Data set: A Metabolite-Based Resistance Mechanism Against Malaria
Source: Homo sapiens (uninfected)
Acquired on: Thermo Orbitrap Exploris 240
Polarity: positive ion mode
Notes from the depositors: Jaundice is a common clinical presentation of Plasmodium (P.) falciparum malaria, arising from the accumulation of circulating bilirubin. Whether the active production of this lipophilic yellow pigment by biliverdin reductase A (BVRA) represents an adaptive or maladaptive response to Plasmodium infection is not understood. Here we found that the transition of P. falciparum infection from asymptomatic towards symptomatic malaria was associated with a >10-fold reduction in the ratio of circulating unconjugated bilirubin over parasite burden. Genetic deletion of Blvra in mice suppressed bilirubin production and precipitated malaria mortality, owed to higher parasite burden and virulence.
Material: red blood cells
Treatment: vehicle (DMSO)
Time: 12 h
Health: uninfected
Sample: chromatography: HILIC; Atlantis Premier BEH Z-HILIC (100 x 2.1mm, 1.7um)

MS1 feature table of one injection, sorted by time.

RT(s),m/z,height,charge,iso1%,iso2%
1002,128.0191,5.7e5,-,-,-
1002,891.7624,5.7e5,-,-,-
1002,844.2753,4.2e5,-,-,-
1002,892.5266,3.2e5,-,-,-
1002,887.9991,3.0e5,-,-,-
1002,800.8398,2.8e5,1,75,-
1002,837.8852,2.7e5,-,-,-
1002,848.1063,2.6e5,-,-,-
1002,192.0615,2.6e5,-,-,-
1002,893.7016,2.5e5,-,-,-
1002,802.1022,1.9e5,-,-,-
1002,309.9741,1.9e5,-,-,-
1002,123.0401,1.8e5,-,-,-
1002,887.1157,1.7e5,-,-,-
1002,849.2724,1.6e5,-,-,-
1002,898.8775,1.6e5,-,-,-
1002,243.9970,1.3e5,-,-,-
1003,223.9887,6.6e5,-,-,-
1003,758.3997,6.0e5,-,-,-
1003,758.4498,5.5e5,-,-,-
1003,843.0001,3.8e5,-,-,-
1003,839.4971,3.7e5,-,-,-
1003,846.4960,3.5e5,-,-,-
1003,797.6849,3.5e5,-,-,-
1003,894.9371,3.4e5,-,-,-
1003,94.0449,3.4e5,-,-,-
1003,797.7370,2.9e5,-,-,-
1003,802.9427,2.9e5,-,-,-
1003,804.6810,2.4e5,-,-,-
1003,756.4494,2.4e5,-,-,-
1003,112.0060,2.4e5,-,-,-
1003,847.4405,2.2e5,2,90,-
1003,843.1646,1.9e5,-,-,-
1003,794.1568,1.8e5,-,-,-
1003,799.8401,1.7e5,-,-,-
1003,804.0501,1.7e5,-,-,-
1003,146.0296,1.7e5,-,-,-
1003,846.6074,1.6e5,-,-,-
1003,848.6639,1.6e5,-,-,-
1003,852.1626,1.4e5,-,-,-
1004,840.2765,6.3e5,-,-,-
1004,798.4736,6.1e5,-,-,-
1004,842.8880,5.0e5,-,-,-
1004,241.9993,4.6e5,-,-,-
1004,893.4677,4.1e5,-,-,-
1004,840.7212,4.1e5,-,-,-
1004,845.1636,4.0e5,1,74,-
1004,800.6824,3.6e5,-,-,-
1004,800.2615,3.3e5,-,-,-
1004,846.3862,3.2e5,-,-,-
1004,892.4690,3.2e5,-,-,-
1004,844.2179,3.1e5,1,84,96
1004,849.9380,2.7e5,-,-,-
1004,840.8883,2.6e5,-,-,-
1004,804.2072,2.4e5,-,-,-
1004,889.4086,2.2e5,-,-,-
1004,891.4698,2.1e5,-,-,-
1004,851.9374,2.1e5,-,-,-
1004,849.5486,2.0e5,-,-,-
1004,272.9413,1.8e5,-,-,-
1004,82.5369,1.7e5,-,-,-
1004,845.4418,1.6e5,2,146,-
1004,225.9863,1.5e5,-,-,-
1005,798.0522,6.5e5,1,49,-
1005,758.5003,5.9e5,-,-,-
1005,843.9972,5.3e5,-,-,-
1005,842.1111,4.0e5,1,52,-
1005,890.0559,3.9e5,-,-,-
1005,850.5015,3.2e5,1,63,-
1005,337.9690,3.1e5,-,-,-
1005,799.8920,3.1e5,-,-,-
1005,851.2734,2.8e5,-,-,-
1005,804.4180,2.5e5,-,-,-
1005,847.5520,2.1e5,3,112,-
1005,760.3485,2.1e5,-,-,-
1005,756.3490,2.1e5,-,-,-
1005,795.4214,2.0e5,-,-,-
1005,170.0463,2.0e5,-,-,-
1005,339.9664,1.5e5,-,-,-
1005,838.4958,1.4e5,-,-,-
1006,797.9997,5.7e5,-,-,-
1006,893.3509,5.3e5,1,51,-
1006,800.4194,4.7e5,-,-,-
1006,798.6316,4.1e5,-,-,-
1006,758.2498,3.9e5,-,-,-
1006,844.1639,3.5e5,-,-,-
1006,894.6426,3.5e5,-,-,-
1006,850.3333,3.2e5,-,-,-
1006,850.1109,3.1e5,-,-,-
1006,800.5775,3.0e5,-,-,-
1006,895.8776,2.5e5,-,-,-
1006,111.0093,2.1e5,-,-,-
1006,722.3814,2.0e5,-,-,-
1006,759.8010,2.0e5,-,-,-
1006,898.5847,1.9e5,-,-,-
1006,291.9761,1.4e5,-,-,-
1007,228.1954,4.2e5,-,-,-
1007,894.4664,4.1e5,-,-,-
1007,892.3516,4.1e5,-,-,-
1007,844.0521,4.0e5,-,-,-
1007,858.2813,3.9e5,-,-,-
1007,894.5839,3.6e5,-,-,-
1007,801.7337,3.5e5,-,-,-
1007,800.5245,3.1e5,-,-,-
1007,845.1073,3.1e5,-,-,-
1007,757.0009,3.0e5,-,-,-
1007,893.5853,2.9e5,-,-,-
1007,838.2747,2.2e5,3,194,-
1007,760.5994,1.9e5,-,-,-
1007,847.9954,1.9e5,-,-,-
1007,851.6090,1.9e5,-,-,-
1007,891.4093,1.8e5,-,-,-
1007,897.9941,1.8e5,-,-,-
1007,847.7184,1.8e5,-,-,-
1007,758.7006,1.7e5,-,-,-
1008,892.2334,6.4e5,-,-,-
1008,798.5267,5.4e5,-,-,-
1008,844.7745,5.1e5,-,-,-
1008,892.4106,4.4e5,-,-,-
1008,893.7604,3.7e5,-,-,-
1008,887.4077,2.6e5,-,-,-
1008,893.6443,2.4e5,-,-,-
1008,894.0552,1.8e5,-,-,-
1008,800.2094,1.8e5,-,-,-
1008,886.2327,1.6e5,-,-,-
1008,888.8800,1.5e5,-,-,-
1008,305.3027,1.4e5,-,-,-
1009,888.3512,2.3e5,-,-,-
1009,760.4488,2.2e5,-,-,-
1009,896.8189,1.9e5,-,-,-
1009,758.1512,1.6e5,-,-,-
1009,895.5236,1.3e5,-,-,-
1010,799.8389,2.4e5,-,-,-
1010,74.0599,2.2e5,-,-,-
1010,889.4665,1.8e5,-,-,-
1010,813.2667,1.4e5,-,-,-
1011,839.6652,2.8e5,-,-,-
1011,890.1166,2.4e5,-,-,-
1011,250.9602,1.7e5,-,-,-
1011,837.2732,1.4e5,-,-,-
1012,842.9433,2.7e5,3,88,-
1012,759.6008,2.5e5,-,-,-
1012,759.6511,2.5e5,-,-,-
1012,837.2196,2.4e5,-,-,-
1012,760.3989,2.3e5,-,-,-
1012,887.4680,2.0e5,-,-,-
1012,803.3644,1.9e5,-,-,-
1012,891.3526,1.9e5,-,-,-
1012,846.5534,1.8e5,-,-,-
1012,888.6425,1.6e5,-,-,-
1013,844.3854,3.9e5,-,-,-
1013,800.6295,3.5e5,-,-,-
1013,838.0531,3.0e5,-,-,-
1013,839.6093,2.9e5,-,-,-
1013,779.6999,2.5e5,-,-,-
1013,757.7529,2.5e5,-,-,-
1013,894.4075,2.4e5,-,-,-
1013,800.4732,2.4e5,-,-,-
1013,896.5248,2.3e5,-,-,-
1013,840.8321,2.0e5,-,-,-
1013,759.9982,1.5e5,-,-,-
1014,892.9975,3.6e5,-,-,-
1014,794.7358,3.6e5,-,-,-
1014,794.6833,3.1e5,-,-,-
1014,800.1551,2.7e5,-,-,-
1014,756.3997,2.7e5,-,-,-
1014,796.0528,2.6e5,-,-,-
1014,847.7741,2.0e5,2,67,-
1014,888.1145,1.9e5,-,-,-
1014,896.6404,1.7e5,-,-,-
1014,849.2748,1.5e5,-,-,-
1014,801.1009,1.3e5,-,-,-
1014,796.2112,4.5e5,-,-,-
1014,797.5792,4.4e5,-,-,-
1014,757.6518,4.2e5,-,-,-
1014,796.7375,4.0e5,-,-,-
1014,797.8951,3.7e5,-,-,-
1014,797.9474,3.1e5,-,-,-
1014,843.3313,3.0e5,-,-,-
1014,797.6326,2.6e5,-,-,-
1014,805.7927,2.2e5,-,-,-
1014,850.5603,1.9e5,-,-,-
1014,758.8009,1.6e5,-,-,-
1014,888.5857,1.6e5,-,-,-
1014,889.2341,1.6e5,-,-,-
1014,793.2081,1.5e5,-,-,-
1015,844.4395,3.5e5,-,-,-
1015,721.3829,3.5e5,-,-,-
1015,844.6071,3.3e5,-,-,-
1015,844.5516,3.2e5,-,-,-
1015,840.1653,3.1e5,-,-,-
1015,756.5503,2.8e5,-,-,-
1015,796.5260,2.6e5,-,-,-
1015,721.4790,2.5e5,-,-,-
1015,813.2152,2.3e5,-,-,-
1015,839.5544,2.3e5,-,-,-
1015,794.0499,2.1e5,-,-,-
1015,759.1503,2.1e5,-,-,-
1015,887.1700,2.0e5,-,-,-
1015,837.3852,2.0e5,2,107,-
1015,796.6842,1.9e5,-,-,-
1015,795.9462,1.9e5,-,-,-
1015,850.0003,1.6e5,-,-,-
1015,88.5680,1.5e5,-,-,-
1016,759.5512,4.3e5,-,-,-
1016,813.1098,2.8e5,-,-,-
1016,850.3912,2.7e5,-,-,-
1016,813.0042,2.7e5,-,-,-
1016,756.4999,2.5e5,-,-,-
1016,892.8791,2.3e5,-,-,-
1016,837.3325,2.3e5,-,-,-
1016,756.6008,2.0e5,-,-,-
1016,802.7858,2.0e5,1,62,-
1016,759.7510,1.7e5,-,-,-
1016,93.4945,1.6e5,-,-,-
1016,837.1062,1.5e5,-,-,-
1016,88.5504,1.1e5,-,-,-
1017,843.4992,4.9e5,-,-,-
1017,796.1578,4.6e5,-,-,-
1017,721.1442,4.2e5,-,-,-
1017,857.5691,3.1e5,-,-,-
1017,844.7175,3.0e5,-,-,-
1017,721.0965,2.6e5,-,-,-
1017,887.9965,2.6e5,-,-,-
1017,887.2329,2.6e5,-,-,-
1017,840.7216,2.3e5,-,-,-
1017,795.3143,2.0e5,-,-,-
1017,93.4883,1.9e5,-,-,-
1017,765.4036,1.8e5,-,-,-
1017,795.8406,1.8e5,-,-,-
1017,88.5738,1.5e5,-,-,-
1017,885.4075,1.4e5,-,-,-
1017,88.5797,1.3e5,-,-,-
1018,888.2916,2.9e5,-,-,-
1018,838.9987,2.9e5,-,-,-
1018,842.9992,2.1e5,-,-,-
1018,721.5261,1.9e5,-,-,-
1018,714.5586,1.7e5,-,-,-
1018,897.9352,1.5e5,-,-,-
1018,847.9413,1.5e5,-,-,-
1018,836.3314,1.4e5,-,-,-
1018,151.0963,1.1e5,-,-,-
1019,793.9441,2.5e5,-,-,-
1019,839.1652,2.4e5,-,-,-
1019,723.3826,2.4e5,-,-,-
1019,887.8215,2.2e5,-,-,-
1019,840.7759,2.2e5,-,-,-
1019,837.8306,2.0e5,3,117,-
1019,894.2311,2.0e5,-,-,-
1019,839.3310,1.9e5,-,-,-
1019,892.5870,1.5e5,-,-,-
1019,614.1619,1.1e5,-,-,-
1020,799.9962,5.1e5,-,-,-
1020,840.6649,3.6e5,-,-,-
1020,721.0494,3.2e5,-,-,-
1020,894.2894,2.7e5,-,-,-
1020,802.2595,2.7e5,-,-,-
1020,858.2263,2.4e5,-,-,-
1020,894.5262,2.4e5,-,-,-
1020,846.7749,2.2e5,-,-,-
1020,797.7374,2.1e5,-,-,-
1020,755.0997,1.8e5,-,-,-
1020,887.2909,1.8e5,-,-,-
1020,93.4698,1.7e5,-,-,-
1020,839.7770,1.6e5,-,-,-
1020,850.6136,1.6e5,-,-,-
1020,847.2192,1.2e5,-,-,-
1021,721.2877,4.6e5,-,-,-
1021,839.1099,3.1e5,-,-,-
1021,844.2180,2.9e5,-,-,-
1021,802.3130,2.5e5,-,-,-
1021,896.7598,2.2e5,-,-,-
1021,848.2169,2.0e5,-,-,-
1021,857.7688,1.9e5,-,-,-
1021,887.1148,1.5e5,-,-,-
1022,846.8846,3.1e5,-,-,-
1022,893.8185,2.7e5,-,-,-
1022,798.6845,2.0e5,-,-,-
1022,798.8408,1.9e5,-,-,-
1022,843.1627,1.7e5,-,-,-
1022,721.5736,1.5e5,-,-,-
1023,801.5769,2.7e5,-,-,-
1023,805.5829,2.0e5,-,-,-
1023,887.5846,1.7e5,-,-,-
1023,858.3924,1.4e5,-,-,-
1024,893.5856,2.5e5,-,-,-
1024,896.5253,2.4e5,-,-,-
1024,796.6852,1.8e5,-,-,-
1024,723.4791,1.8e5,-,-,-
1025,889.4682,1.8e5,-,-,-
1025,891.4102,1.7e5,-,-,-
1025,762.2980,1.7e5,-,-,-
1025,802.3654,1.6e5,-,-,-
1025,837.3874,1.3e5,-,-,-
1025,714.8093,1.3e5,-,-,-
1025,849.5535,1.0e5,-,-,-
1025,813.2680,2.3e5,-,-,-
1025,794.2084,2.0e5,-,-,-
1025,813.0565,2.0e5,-,-,-
1025,838.5539,1.2e5,-,-,-
1025,256.1751,1.2e5,-,-,-
1025,756.6505,1.0e5,-,-,-
1026,759.6522,2.6e5,-,-,-
1026,800.0497,2.4e5,-,-,-
1027,893.9953,3.3e5,-,-,-
1027,794.7364,3.0e5,-,-,-
1027,805.5297,1.7e5,-,-,-
1027,794.5780,1.7e5,-,-,-
1027,848.7180,1.3e5,-,-,-
1027,794.3143,1.0e5,-,-,-
1027,837.6645,9.7e4,-,-,-
1028,893.8777,3.1e5,-,-,-
1028,846.6632,3.1e5,3,102,-
1028,756.3005,2.6e5,-,-,-
1028,760.0982,2.2e5,-,-,-
1028,838.3307,2.0e5,-,-,-
1028,88.5621,1.8e5,-,-,-
1028,794.1547,1.6e5,-,-,-
1028,838.4987,1.5e5,-,-,-
1028,886.4077,1.5e5,-,-,-
1028,894.5245,1.4e5,-,-,-
1028,886.7052,1.2e5,-,-,-
1028,836.6105,1.0e5,-,-,-
1029,799.9447,2.4e5,-,-,-
1029,896.7016,2.1e5,-,-,-
1029,850.1125,1.2e5,-,-,-
1029,759.7520,1.0e5,-,-,-
1030,846.7183,3.5e5,-,-,-
1030,846.7725,3.2e5,-,-,-
1030,64.0156,2.7e5,-,-,-
1030,802.5234,2.5e5,-,-,-
1030,894.1128,2.3e5,-,-,-
1030,847.0514,2.2e5,-,-,-
1030,896.2892,1.5e5,-,-,-
1030,896.4068,1.5e5,-,-,-
1030,225.1264,1.4e5,-,-,-
1030,888.8201,1.1e5,-,-,-
1030,849.2170,1.0e5,-,-,-
1031,813.2152,2.4e5,-,-,-
1031,896.6429,2.0e5,-,-,-
1031,842.9997,1.9e5,-,-,-
1031,844.9966,1.8e5,-,-,-
1031,805.6878,1.7e5,-,-,-
1031,837.2210,1.7e5,-,-,-
1031,758.7005,1.6e5,-,-,-
1031,756.3506,1.6e5,-,-,-
1031,798.7377,1.5e5,-,-,-
1032,844.9403,2.7e5,-,-,-
1032,758.5005,2.2e5,-,-,-
1032,758.3500,1.9e5,-,-,-
1032,779.7914,1.6e5,-,-,-
1032,837.3876,1.5e5,-,-,-
1032,796.6336,1.4e5,-,-,-
1032,793.2600,1.3e5,-,-,-
1032,803.2595,1.2e5,-,-,-
1032,93.5007,1.1e5,-,-,-
1032,721.0491,1.1e5,-,-,-
1033,844.3291,4.0e5,-,-,-
1033,794.8935,2.9e5,-,-,-
1033,805.6363,2.3e5,-,-,-
1033,794.2075,2.1e5,-,-,-
1033,794.0509,1.9e5,-,-,-
1033,892.8193,1.8e5,-,-,-
1033,838.6091,1.7e5,-,-,-
1033,837.1082,1.6e5,-,-,-
1033,887.6448,1.4e5,-,-,-
1034,796.2108,4.0e5,-,-,-
1034,858.1698,3.3e5,-,-,-
1034,893.7014,3.1e5,-,-,-
1034,800.1026,3.1e5,-,-,-
1034,779.5181,3.0e5,-,-,-
1034,889.5279,2.8e5,-,-,-
1034,857.1686,2.5e5,-,-,-
1034,802.2067,2.1e5,-,-,-
1034,798.6321,2.1e5,-,-,-
1034,892.4696,1.9e5,-,-,-
1034,843.0548,1.7e5,-,-,-
1034,888.4687,1.7e5,-,-,-
1034,757.9515,1.7e5,-,-,-
1034,843.1107,1.4e5,-,-,-
1034,812.9521,1.3e5,-,-,-
1034,839.8893,1.2e5,-,-,-
1034,194.9748,1.0e5,-,-,-
1035,846.9404,3.9e5,-,-,-
1035,845.9408,2.2e5,-,-,-
1035,805.5829,2.2e5,-,-,-
1035,841.9989,2.1e5,-,-,-
1035,896.4665,2.0e5,-,-,-
1035,845.9957,1.6e5,-,-,-
1035,755.0476,1.5e5,-,-,-
1035,894.6414,1.5e5,-,-,-
1035,840.8328,1.2e5,-,-,-
1035,805.3670,1.1e5,-,-,-
1035,98.9614,9.5e4,-,-,-
1035,79.0211,9.3e4,-,-,-
1036,844.4968,3.6e5,-,-,-
1036,844.8839,3.3e5,-,-,-
1036,805.7935,2.6e5,-,-,-
1036,799.7363,2.5e5,-,-,-
1036,190.9791,2.2e5,-,-,-
